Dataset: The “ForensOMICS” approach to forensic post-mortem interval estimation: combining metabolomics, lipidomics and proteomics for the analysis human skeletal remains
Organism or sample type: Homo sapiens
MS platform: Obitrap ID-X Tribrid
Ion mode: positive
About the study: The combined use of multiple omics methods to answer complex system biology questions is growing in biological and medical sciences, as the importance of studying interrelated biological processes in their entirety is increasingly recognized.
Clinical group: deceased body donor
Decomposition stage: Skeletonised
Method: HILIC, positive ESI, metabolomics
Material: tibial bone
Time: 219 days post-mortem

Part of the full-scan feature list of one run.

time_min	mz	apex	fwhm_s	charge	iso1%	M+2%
3.50	116.1065	1.4e5	5	-	-	-
3.50	324.1157	6.3e4	5	-	-	-
3.50	138.0909	4.8e4	5	-	-	-
3.50	228.1699	4.3e4	4	-	-	-
3.50	584.4716	4.1e4	16	-	-	-
3.50	598.4181	4.0e4	15	-	-	-
3.50	483.4075	3.7e4	19	-	-	-
3.50	192.1126	3.7e4	2	-	-	-
3.50	282.1439	3.7e4	8	-	-	-
3.51	392.1965	6.6e4	5	-	-	-
3.52	227.1019	7.4e4	5	-	-	-
3.52	627.4345	3.9e4	13	-	-	-
3.53	297.1587	6.1e4	4	-	-	-
3.53	735.0204	5.7e4	20	-	-	-
3.53	554.3918	4.3e4	15	-	-	-
3.53	844.5839	4.0e4	16	-	-	-
3.53	122.0708	3.9e4	3	-	-	-
3.53	492.8152	3.6e4	9	-	-	-
3.54	153.1017	5.8e4	15	-	-	-
3.55	242.1167	1.1e5	5	-	-	-
3.55	191.1173	8.6e4	7	-	-	-
3.55	666.4203	4.9e4	9	-	-	-
3.55	157.1330	3.8e4	9	-	-	-
3.56	173.4599	1.6e5	4	-	-	-
3.56	179.9695	5.7e4	5	-	-	-
3.56	295.1368	4.8e4	6	-	-	-
3.57	256.1284	5.6e4	8	-	-	-
3.58	180.0873	3.7e4	4	-	-	-
3.59	233.1276	1.2e5	6	1	20	-
3.59	167.0922	7.5e4	4	-	-	-
3.59	187.0570	6.4e4	6	-	-	-
3.59	201.1591	6.0e4	6	-	-	-
3.59	377.3256	4.7e4	13	-	-	-
3.59	247.1433	4.5e4	5	-	-	-
3.59	246.1692	4.2e4	6	-	-	-
3.59	602.9426	3.8e4	20	-	-	-
3.60	269.1275	9.0e4	5	-	-	-
3.60	140.0813	6.5e4	10	-	-	-
3.60	700.4245	4.4e4	13	-	-	-
3.60	401.7633	4.0e4	5	-	-	-
3.60	892.5388	3.9e4	19	1	67	-
3.60	946.1507	3.8e4	21	-	-	-
3.60	398.2026	3.8e4	5	-	-	-
3.60	274.2732	3.7e4	95	-	-	-
3.61	665.7945	5.0e4	16	3	130	-
3.61	661.4856	4.2e4	3	-	-	-
3.61	757.0336	4.0e4	4	-	-	-
3.61	314.1702	3.9e4	6	-	-	-
3.61	328.2320	3.6e4	24	-	-	-
3.62	189.1016	1.2e5	8	-	-	-
3.63	111.0912	1.5e5	2	-	-	-
3.63	166.0969	1.3e5	5	-	-	-
3.63	178.0605	7.6e4	5	-	-	-
3.63	109.0756	7.3e4	6	-	-	-
3.63	251.0994	4.9e4	5	-	-	-
3.63	185.1277	4.7e4	20	-	-	-
3.63	608.0962	3.9e4	15	-	-	-
3.65	173.4619	2.3e5	3	-	-	-
3.65	229.1175	7.9e4	6	-	-	-
3.65	519.0408	5.2e4	5	-	-	-
3.65	250.9991	4.3e4	17	-	-	-
3.65	784.4875	3.9e4	5	-	-	-
3.65	268.1282	3.8e4	6	-	-	-
3.66	513.8162	1.6e5	6	-	-	-
3.66	573.8485	1.4e5	5	-	-	-
3.66	217.1539	7.8e4	5	-	-	-
3.66	140.0701	4.1e4	9	-	-	-
3.67	188.1275	1.4e5	6	-	-	-
3.67	299.1703	4.2e4	6	-	-	-
3.67	147.0911	1.4e5	10	-	-	-
3.67	349.1825	1.1e5	3	-	-	-
3.67	583.4084	9.6e4	17	-	-	-
3.67	305.1562	9.2e4	3	-	-	-
3.67	453.3425	8.2e4	4	-	-	-
3.67	393.2091	8.1e4	4	-	-	-
3.67	888.1079	6.8e4	10	-	-	-
3.67	231.1331	6.3e4	5	-	-	-
3.67	637.1127	6.1e4	11	-	-	-
3.67	322.1366	5.9e4	4	-	-	-
3.67	466.4091	5.5e4	5	-	-	-
3.67	138.0909	4.9e4	9	-	-	-
3.67	909.6185	4.2e4	4	-	-	-
3.67	225.1225	4.2e4	8	-	-	-
3.67	744.4509	4.0e4	16	-	-	-
3.67	584.4711	3.9e4	4	-	-	-
3.67	727.5254	3.8e4	6	-	-	-
3.67	214.1795	3.6e4	4	-	-	-
3.67	372.2591	3.6e4	7	-	-	-
3.69	116.0701	1.2e5	5	-	-	-
3.69	328.1493	6.2e4	9	-	-	-
3.69	208.1326	5.3e4	7	-	-	-
3.69	716.4350	4.4e4	24	-	-	-
3.69	211.1489	4.3e4	6	-	-	-
3.69	130.1619	3.8e4	23	-	-	-
3.70	150.0908	5.8e4	18	-	-	-
3.70	300.1545	5.7e4	8	-	-	-
3.70	735.0205	4.5e4	22	-	-	-
3.70	511.8265	4.3e4	29	-	-	-
3.71	179.1173	2.2e5	5	-	-	-
3.71	206.1744	4.7e4	6	-	-	-
3.71	672.4089	3.8e4	13	-	-	-
3.72	146.0707	1.6e5	4	-	-	-
3.72	169.1329	1.2e5	9	-	-	-
3.72	174.1231	1.1e5	7	-	-	-
3.72	141.0653	7.7e4	4	-	-	-
3.72	533.8405	6.0e4	4	-	-	-
3.72	644.4075	4.9e4	22	-	-	-
3.72	192.0471	4.0e4	5	-	-	-
3.72	159.0912	3.7e4	3	-	-	-
3.73	153.1129	9.4e4	7	-	-	-
3.73	286.1388	6.8e4	4	-	-	-
3.73	308.1208	5.5e4	5	-	-	-
3.73	184.1438	4.3e4	20	-	-	-
3.73	207.0871	4.0e4	4	-	-	-
3.74	199.1434	7.4e4	6	-	-	-
3.74	269.1123	6.9e4	4	-	-	-
3.74	489.8150	4.8e4	12	-	-	-
3.74	235.1433	4.3e4	24	-	-	-
3.74	167.0809	4.1e4	8	-	-	-
3.75	553.7232	1.4e5	10	3	82	-
3.75	181.1329	1.1e5	7	-	-	-
3.75	177.1016	9.8e4	5	-	-	-
3.75	220.1324	9.7e4	5	-	-	-
3.75	122.0959	7.8e4	5	-	-	-
3.75	134.0959	7.7e4	5	-	-	-
3.75	494.3177	5.1e4	25	-	-	-
3.75	420.4040	4.8e4	44	-	-	-
3.75	539.7167	4.8e4	39	-	-	-
3.75	351.1333	4.5e4	6	-	-	-
3.75	128.0701	4.3e4	4	-	-	-
3.75	193.1329	4.3e4	18	-	-	-
3.75	305.3022	4.1e4	37	-	-	-
3.75	741.4644	3.6e4	10	-	-	-
3.76	105.0694	2.0e5	5	-	-	-
3.76	165.1016	7.7e4	5	-	-	-
3.76	157.0966	6.1e4	5	-	-	-
3.76	779.0463	3.7e4	13	-	-	-
3.77	577.7422	1.9e5	10	-	-	-
3.77	136.0864	1.4e5	6	-	-	-
3.77	240.1697	1.3e5	5	-	-	-
3.77	114.1021	1.2e5	8	-	-	-
3.77	568.3987	1.2e5	6	-	-	-
3.77	616.9575	1.2e5	5	-	-	-
3.77	594.9448	9.6e4	8	-	-	-
3.77	524.7073	9.4e4	9	-	-	-
3.77	138.0544	8.2e4	6	-	-	-
3.77	195.0982	6.2e4	4	-	-	-
3.77	174.1020	6.1e4	10	-	-	-
3.77	171.1121	6.0e4	5	-	-	-
3.77	380.3367	4.8e4	19	-	-	-
3.77	580.9295	4.5e4	5	-	-	-
3.77	240.1335	4.3e4	9	-	-	-
3.77	950.7230	4.0e4	19	-	-	-
3.77	121.0755	3.8e4	3	-	-	-
3.78	173.4606	1.2e5	2	-	-	-
3.78	279.1329	7.9e4	4	-	-	-
3.80	369.2491	1.1e5	11	-	-	-
3.80	314.1700	7.4e4	8	-	-	-
3.80	564.0700	6.5e4	7	-	-	-
3.80	543.3384	4.6e4	12	-	-	-
3.80	109.0756	4.5e4	7	-	-	-
3.80	434.3616	4.4e4	8	-	-	-
3.80	754.4725	4.3e4	16	-	-	-
3.80	754.5208	3.7e4	4	-	-	-
3.80	370.7351	3.6e4	4	-	-	-
3.81	167.1285	4.5e4	6	-	-	-
3.82	519.0410	4.6e4	15	3	126	-
3.82	445.7890	3.8e4	6	-	-	-
3.83	184.1074	1.4e5	6	-	-	-
3.83	198.0788	1.2e5	5	-	-	-
3.83	186.1230	4.9e4	5	-	-	-
3.83	859.1012	3.7e4	11	-	-	-
3.84	231.1120	6.6e4	6	-	-	-
3.84	208.1074	6.0e4	6	-	-	-
3.84	126.1273	3.9e4	4	-	-	-
3.84	666.1289	3.8e4	12	-	-	-
3.86	627.0999	5.1e4	25	-	-	-
3.87	142.0970	3.0e5	5	-	-	-
3.87	142.1221	2.3e5	4	-	-	-
3.87	146.9798	1.6e5	121	-	-	-
3.87	110.0596	1.1e5	5	-	-	-
3.87	190.0968	4.3e4	6	-	-	-
3.87	297.2414	3.8e4	12	-	-	-
3.88	287.0839	1.1e5	5	-	-	-
3.88	223.1433	9.7e4	8	-	-	-
3.89	334.2214	5.0e4	5	-	-	-
3.89	254.1490	4.9e4	6	-	-	-
3.89	370.2080	4.5e4	7	-	-	-
3.89	479.6420	4.0e4	11	-	-	-
3.89	776.4832	3.7e4	11	-	-	-
3.90	815.0751	7.8e4	4	-	-	-
3.90	180.1012	7.6e4	6	-	-	-
3.90	226.1178	5.9e4	14	-	-	-
3.90	492.8152	3.6e4	19	-	-	-
3.92	152.1064	7.9e4	5	-	-	-
3.92	206.1169	5.6e4	9	-	-	-
3.92	946.1500	5.0e4	16	-	-	-
3.92	183.0758	4.9e4	7	-	-	-
3.92	158.1534	4.2e4	12	-	-	-
3.92	866.5956	4.1e4	5	-	-	-
